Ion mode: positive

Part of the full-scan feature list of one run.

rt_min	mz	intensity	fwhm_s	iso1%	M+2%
4.60	137.971	5.1e0	4	-	-
4.60	142.972	4.1e0	3	-	-
4.61	128.952	5.0e1	4	-	-
4.61	147.057	7.1e0	4	-	-
4.61	177.054	4.1e0	4	-	-
4.62	111.020	4.5e1	42	-	-
4.62	139.958	4.5e0	5	-	-
4.63	115.963	1.2e1	4	-	-
4.64	130.968	4.6e1	6	-	-
4.64	758.204	2.5e1	4	-	-
4.64	171.986	9.1e0	5	-	-
4.64	221.056	4.2e0	5	-	-
4.65	593.153	8.2e1	3	-	-
4.65	595.169	5.4e1	8	-	-
4.65	670.169	4.6e1	4	-	-
4.65	112.964	1.0e1	7	-	-
4.66	143.966	9.1e0	5	-	-
4.67	114.073	1.3e1	7	-	-
4.67	110.014	1.2e1	3	-	-
4.67	156.964	6.1e0	5	-	-
4.68	540.248	2.6e1	4	-	-
4.68	360.138	1.0e1	4	-	-
4.69	128.955	5.1e1	5	-	-
4.70	577.151	3.7e1	4	-	-
4.70	465.086	1.1e1	4	-	-
4.74	100.517	8.7e0	7	-	-
4.74	142.982	6.1e0	4	-	-
4.74	344.257	1.3e1	3	-	-
4.76	111.975	1.5e1	7	-	-
4.76	594.279	4.1e0	4	-	-
4.77	112.960	1.5e1	5	-	-
4.78	141.963	4.7e1	14	-	-
4.78	169.983	1.6e1	6	-	-
4.78	114.969	1.2e1	5	-	-
4.78	102.088	9.1e0	13	-	-
4.79	114.074	1.4e1	3	-	-
4.80	186.961	4.3e1	8	-	-
4.82	142.970	6.8e0	4	-	-
4.83	112.015	2.1e1	5	-	-
4.84	147.049	8.9e1	4	-	-
4.84	139.994	1.0e1	3	-	-
4.84	428.572	7.8e0	4	-	-
4.85	854.155	7.9e1	3	-	-
4.85	800.650	2.4e1	3	-	-
4.85	111.984	2.1e1	3	-	-
4.85	429.078	1.8e1	3	-	-
4.85	479.108	1.6e1	4	-	-
4.86	177.062	1.0e2	5	-	-
4.88	624.297	5.9e1	8	-	-
4.88	145.946	1.3e1	4	-	-
4.90	347.079	7.1e1	4	-	-
4.91	114.072	9.1e0	3	-	-
4.91	786.219	8.1e0	4	-	-
4.92	577.170	4.8e1	4	-	-
4.92	113.020	4.1e0	6	-	-
4.92	129.036	3.3e0	3	-	-
4.93	100.507	7.1e0	4	-	-
4.93	125.983	4.1e0	4	-	-
4.94	114.972	9.1e0	5	-	-
4.96	579.173	9.1e1	3	-	-
4.96	100.512	1.1e1	3	-	-
4.96	201.013	3.0e0	4	-	-
4.96	111.983	1.9e1	7	-	-
4.96	112.014	1.8e1	3	-	-
4.96	821.216	5.7e0	4	-	-
4.97	111.022	4.9e1	7	-	-
4.99	171.153	4.3e0	4	-	-
5.00	701.205	1.8e1	3	-	-
5.00	139.994	1.3e1	5	-	-
5.00	115.963	1.2e1	5	-	-
5.02	154.990	1.2e1	5	-	-
5.03	186.960	4.1e1	5	-	-
5.07	114.960	5.1e0	4	-	-
5.07	728.289	3.0e0	4	-	-
5.08	110.020	1.8e1	13	-	-
5.08	111.520	8.1e0	6	-	-
5.10	127.044	1.9e1	3	-	-
5.12	596.162	2.1e1	5	-	-
5.12	743.187	1.5e1	3	-	-
5.12	145.049	1.3e1	5	-	-
5.12	145.931	1.1e1	5	-	-
5.12	112.017	2.2e1	5	-	-
5.12	112.959	1.5e1	7	-	-
5.12	724.104	5.1e0	3	-	-
5.13	141.965	5.6e1	5	-	-
5.13	117.959	8.1e0	4	-	-
5.14	128.956	6.3e1	18	-	-
5.14	208.963	5.1e0	5	-	-
5.15	186.964	4.5e1	7	-	-
5.15	351.066	5.1e0	5	-	-
5.16	111.517	6.3e0	5	-	-
5.16	131.973	6.1e0	5	-	-
5.17	609.170	7.1e0	5	-	-
5.17	139.020	6.1e0	5	-	-
5.18	130.000	5.4e0	3	-	-
5.19	110.019	1.7e1	7	-	-
5.20	102.019	4.1e0	4	-	-
5.21	550.253	7.1e1	5	-	-
5.23	141.963	5.2e1	3	-	-
5.23	115.965	2.2e1	6	-	-
5.24	401.177	1.5e1	5	-	-
5.25	156.965	9.6e0	4	-	-
5.25	100.010	5.1e0	4	-	-
5.25	187.949	5.1e0	4	-	-
5.26	111.983	2.1e1	5	-	-
5.27	149.025	1.5e1	5	-	-
5.27	102.089	1.1e1	4	-	-
5.28	757.228	4.9e1	5	-	-
5.29	525.125	3.7e1	4	-	-
5.30	605.090	1.8e1	3	-	-
5.31	331.085	1.0e2	4	-	-
5.31	633.076	2.8e1	3	-	-
5.31	171.145	4.1e0	7	-	-
5.34	114.082	1.2e1	3	-	-
5.34	112.014	2.7e1	4	-	-
5.35	130.970	6.9e1	46	-	-
5.38	113.966	6.4e1	47	-	-
5.38	151.963	3.0e0	4	-	-
5.39	142.966	8.9e0	4	-	-
5.39	130.005	5.2e0	4	-	-
5.40	159.968	9.1e0	6	-	-
5.41	110.525	5.1e0	5	-	-
5.43	111.021	6.5e1	39	-	-
5.43	110.018	1.6e1	6	-	-
5.43	172.982	8.1e0	3	-	-
5.43	111.515	5.1e0	5	-	-
5.44	111.521	9.0e0	5	-	-
5.45	186.965	4.7e1	6	-	-
5.45	100.510	1.5e1	4	-	-
5.46	112.021	3.0e1	9	-	-
5.46	111.984	2.5e1	11	-	-
5.48	149.971	6.7e0	5	-	-
5.50	128.954	7.4e1	26	-	-
5.50	110.021	1.4e1	3	-	-
5.51	773.257	2.0e1	4	-	-
5.52	745.202	4.0e1	4	-	-
5.53	139.997	1.7e1	6	-	-
5.53	740.248	7.1e0	3	-	-
5.57	452.239	4.1e0	4	-	-
5.58	100.509	1.0e1	3	-	-
5.59	465.255	3.1e0	3	-	-
5.61	112.018	2.9e1	5	-	-
5.63	719.226	8.8e1	4	-	-
5.63	156.966	1.3e1	5	-	-
5.64	818.204	4.1e0	4	-	-
5.65	149.026	5.1e0	5	-	-
5.66	802.242	8.2e1	3	-	-
5.67	172.001	1.3e1	6	-	-
5.67	186.964	4.7e1	3	-	-
5.68	153.013	3.0e0	4	-	-
5.69	100.510	1.3e1	7	-	-
5.70	140.965	4.8e0	4	-	-
5.71	128.956	6.3e1	11	-	-
5.71	742.211	2.4e1	3	-	-
5.72	102.096	9.1e0	6	-	-
5.72	130.970	7.4e1	23	-	-
5.73	114.969	1.3e1	3	-	-
5.74	111.518	6.2e0	3	-	-
5.74	113.023	5.1e0	5	-	-
5.75	771.220	7.6e1	3	-	-
5.76	114.075	1.3e1	4	-	-
5.77	186.965	4.7e1	4	-	-
5.77	111.980	2.4e1	5	-	-
5.78	102.088	5.1e0	5	-	-
5.79	139.983	1.6e1	4	-	-
5.79	100.509	1.3e1	3	-	-
5.79	236.953	9.1e0	5	-	-
5.81	149.959	1.2e1	4	-	-
5.86	113.966	8.2e1	54	-	-
5.87	141.965	5.8e1	13	-	-
5.87	149.953	1.6e1	5	-	-
5.88	145.947	1.2e1	4	-	-
5.89	100.508	1.9e1	4	-	-
5.89	112.018	3.4e1	3	-	-
5.91	114.978	1.3e1	6	-	-
5.92	1482.192	1.4e1	6	-	-
5.93	1704.654	8.7e1	5	-	-
5.94	110.022	2.3e1	15	-	-
5.94	111.018	6.0e1	6	-	-
5.95	112.015	2.9e1	3	-	-
5.97	115.966	2.2e1	9	-	-
6.00	114.969	1.4e1	6	-	-
6.00	114.069	8.0e0	4	-	-
6.01	112.964	1.4e1	4	-	-
6.02	1466.729	9.7e0	4	-	-
6.02	111.526	9.1e0	4	-	-
6.03	130.973	7.6e1	18	-	-
6.04	145.932	1.1e1	6	-	-
6.06	139.992	1.3e1	3	-	-
6.09	172.001	1.7e1	6	-	-
6.09	113.022	5.1e0	7	-	-
6.10	112.017	2.5e1	4	-	-
6.11	711.226	7.1e0	2	-	-
6.11	343.148	4.1e0	5	-	-
6.11	102.102	4.1e0	6	-	-
6.11	1130.436	3.0e0	5	-	-
6.13	140.957	6.3e0	5	-	-
6.13	151.957	6.1e0	5	-	-
6.14	186.963	5.2e1	17	-	-
6.14	114.075	9.1e0	11	-	-
6.14	102.516	7.1e0	4	-	-
6.15	111.982	2.2e1	6	-	-
6.15	149.957	1.1e1	6	-	-
6.16	818.259	1.0e1	3	-	-
6.16	982.917	7.1e0	3	-	-
6.16	143.965	1.2e1	4	-	-
6.17	115.962	1.5e1	6	-	-
6.17	1429.043	6.1e0	3	-	-
6.17	126.983	4.1e0	4	-	-
6.18	130.971	7.4e1	6	-	-
6.18	100.013	6.1e0	11	-	-
6.19	155.000	2.4e1	5	-	-
6.22	114.974	1.0e1	4	-	-
6.22	157.002	6.1e0	4	-	-
6.23	145.936	1.7e1	4	-	-
6.24	103.499	3.4e0	4	-	-
6.25	100.510	1.9e1	7	-	-
6.25	165.987	7.1e0	4	-	-
6.27	141.966	6.4e1	18	-	-
6.27	186.965	3.8e1	6	-	-
6.27	159.969	1.6e1	5	-	-
6.27	128.956	8.0e1	36	-	-
6.27	113.019	5.8e0	8	-	-
6.28	147.964	7.4e0	5	-	-
6.29	139.988	1.8e1	10	-	-
6.30	151.975	4.1e0	3	-	-
6.32	112.956	1.4e1	7	-	-
6.34	1123.097	7.1e0	3	-	-
6.34	140.957	5.1e0	4	-	-
6.35	241.893	1.7e1	8	-	-
6.35	127.977	4.1e0	4	-	-
6.36	111.021	7.8e1	44	-	-
6.36	111.981	2.7e1	5	-	-
6.38	115.963	1.5e1	4	-	-
6.38	303.884	7.3e0	3	-	-
6.38	126.967	6.1e0	4	-	-
6.41	112.519	8.1e0	8	-	-
6.41	100.012	6.1e0	3	-	-
6.42	287.087	5.1e0	4	-	-
6.43	114.971	1.2e1	5	-	-
6.43	159.123	1.1e1	4	-	-
6.44	112.959	1.5e1	4	-	-
6.45	169.979	2.0e1	3	-	-
6.45	114.078	9.1e0	5	-	-
6.46	141.962	5.8e1	11	-	-
6.46	117.958	1.4e1	6	-	-
6.47	144.979	3.7e0	4	-	-
6.49	113.017	6.1e0	6	-	-
6.49	130.970	7.7e1	21	-	-
6.49	154.995	1.9e1	4	-	-
6.49	138.001	6.1e0	5	-	-
6.51	171.996	1.7e1	3	-	-
6.51	1122.995	7.1e0	6	-	-
6.51	102.096	6.1e0	4	-	-
6.52	128.952	7.3e1	5	-	-
6.53	112.021	3.4e1	8	-	-
6.57	186.965	6.7e1	10	-	-
6.57	111.520	9.1e0	4	-	-
6.58	115.965	2.0e1	4	-	-
6.58	143.966	1.8e1	14	-	-
6.58	983.108	5.1e0	3	-	-
6.59	169.984	1.7e1	7	-	-
6.59	117.954	1.4e1	2	-	-
6.60	111.977	1.8e1	5	-	-
6.61	1048.393	1.2e1	4	-	-
6.62	128.954	6.2e1	4	-	-
6.62	186.961	5.7e1	7	-	-
6.62	114.972	1.2e1	5	-	-
6.63	142.972	1.0e1	6	-	-
6.65	101.068	7.1e0	5	-	-
6.65	111.518	1.1e1	4	-	-
6.65	183.003	8.1e0	3	-	-
6.65	1279.023	7.0e0	4	-	-
6.65	172.975	5.1e0	6	-	-
6.66	147.932	3.0e0	4	-	-
6.68	126.954	6.2e0	8	-	-
6.68	138.988	4.1e0	6	-	-
6.69	171.162	6.1e0	4	-	-
6.71	141.961	6.4e1	5	-	-
6.71	131.960	7.1e0	3	-	-
6.71	128.957	8.0e1	24	-	-
6.75	182.977	2.1e1	4	-	-
6.75	127.972	5.1e0	4	-	-
6.75	137.964	3.0e0	5	-	-
6.76	115.972	2.3e1	9	-	-
6.76	171.992	1.2e1	7	-	-
6.76	112.521	6.7e0	4	-	-
6.76	186.966	5.4e1	5	-	-
6.77	139.032	6.4e0	3	-	-
6.77	147.981	5.6e0	4	-	-
6.78	110.019	2.9e1	25	-	-
6.78	100.012	5.1e0	6	-	-
6.80	130.971	7.7e1	19	-	-
6.80	149.960	1.3e1	4	-	-
6.81	126.962	9.1e0	5	-	-
6.82	112.020	3.6e1	9	-	-
6.82	114.076	9.1e0	6	-	-
6.83	141.967	6.3e1	5	-	-
6.83	140.004	1.1e1	5	-	-
6.85	100.507	2.5e1	9	-	-
6.86	112.521	6.1e0	3	-	-
6.87	149.039	6.8e0	5	-	-
6.87	115.966	2.0e1	4	-	-
6.88	111.986	3.1e1	7	-	-
6.88	112.965	1.7e1	6	-	-
6.88	144.994	5.1e0	8	-	-
6.89	100.510	1.9e1	4	-	-
6.90	114.975	1.6e1	9	-	-
6.93	410.205	1.2e1	4	-	-
6.93	113.019	8.1e0	7	-	-
6.93	186.959	4.1e1	5	-	-
6.93	147.975	5.1e0	4	-	-
6.93	982.874	4.1e0	8	-	-
6.97	100.507	2.0e1	7	-	-
6.98	159.966	1.7e1	4	-	-
6.98	158.007	1.3e1	6	-	-
6.98	563.272	9.6e0	2	-	-
6.98	140.950	1.0e1	3	-	-
6.98	131.977	4.8e0	4	-	-
6.99	186.964	5.9e1	8	-	-
6.99	110.018	2.1e1	5	-	-
6.99	114.970	1.7e1	6	-	-
6.99	102.091	1.0e1	4	-	-
7.00	139.992	2.0e1	3	-	-
7.04	199.990	9.1e0	2	-	-
7.04	113.967	8.1e1	52	-	-
7.04	169.985	2.5e1	5	-	-
7.05	195.912	4.1e0	4	-	-
7.07	128.953	7.5e1	6	-	-
7.07	141.967	7.2e1	5	-	-
7.07	176.986	5.1e0	6	-	-
7.08	159.972	1.3e1	8	-	-
7.09	139.988	2.2e1	5	-	-
7.09	102.505	4.1e0	3	-	-
7.11	149.037	5.1e0	4	-	-
7.12	169.973	1.5e1	3	-	-
7.12	172.000	1.4e1	3	-	-
7.13	100.511	1.2e1	6	-	-
7.15	257.188	4.9e1	3	-	-
7.15	159.118	4.6e1	4	-	-
7.15	135.117	2.7e1	4	-	-
7.15	155.998	7.2e0	3	-	-
7.15	712.388	9.1e1	3	-	-
7.15	133.105	2.6e1	2	-	-
7.15	311.234	2.3e1	4	-	-
7.15	114.074	1.1e1	3	-	-
7.16	257.194	6.1e1	4	-	-
7.17	266.071	8.9e1	2	-	-
7.17	267.069	4.3e1	4	-	-
7.18	114.977	1.0e1	5	-	-
7.20	186.960	4.6e1	6	-	-
7.20	169.987	1.8e1	4	-	-
7.23	110.020	2.4e1	9	-	-
7.24	112.020	4.4e1	7	-	-
7.25	241.902	1.6e1	4	-	-
7.26	208.966	6.5e0	4	-	-
7.26	126.971	9.6e0	6	-	-
7.27	160.988	6.1e0	3	-	-
7.28	112.028	2.1e1	5	-	-
7.31	141.967	6.6e1	15	-	-
7.31	172.994	7.1e0	3	-	-
7.31	241.889	2.4e1	4	-	-
7.31	258.887	1.7e1	5	-	-
7.31	158.003	1.2e1	6	-	-
7.31	155.011	1.1e1	3	-	-
7.31	153.990	7.1e0	5	-	-
7.33	110.020	3.0e1	11	-	-
7.36	143.959	1.9e1	5	-	-
7.36	165.996	8.1e0	5	-	-
7.36	131.937	5.1e0	8	-	-
7.37	145.927	1.5e1	3	-	-
7.37	129.953	5.1e0	3	-	-
7.38	112.018	4.4e1	4	-	-
7.39	111.981	2.3e1	4	-	-
7.39	127.040	6.1e0	5	-	-
7.40	145.956	1.1e1	4	-	-
7.40	112.522	7.1e0	5	-	-
7.40	176.980	7.1e0	4	-	-
7.41	115.966	2.7e1	26	-	-
7.41	101.068	5.1e0	3	-	-
7.42	128.957	7.7e1	23	-	-
7.42	396.229	2.6e1	4	-	-
7.42	182.983	2.0e1	4	-	-
7.43	172.977	7.1e0	3	-	-
7.44	169.984	2.3e1	11	-	-
7.44	241.888	1.3e1	5	-	-
7.44	149.950	1.2e1	3	-	-
7.44	102.507	5.1e0	5	-	-
7.44	100.016	4.6e0	4	-	-
7.45	112.013	5.0e1	5	-	-
7.46	111.984	3.3e1	13	-	-
7.46	166.003	6.1e0	3	-	-
7.47	102.031	1.0e1	4	-	-
7.48	114.075	1.0e1	7	-	-
7.48	130.968	6.8e1	5	-	-
7.48	115.971	1.7e1	5	-	-
7.48	145.932	1.0e1	4	-	-
7.50	211.139	1.8e1	4	-	-
7.51	147.123	8.4e1	4	-	-
7.52	148.123	1.3e1	4	-	-
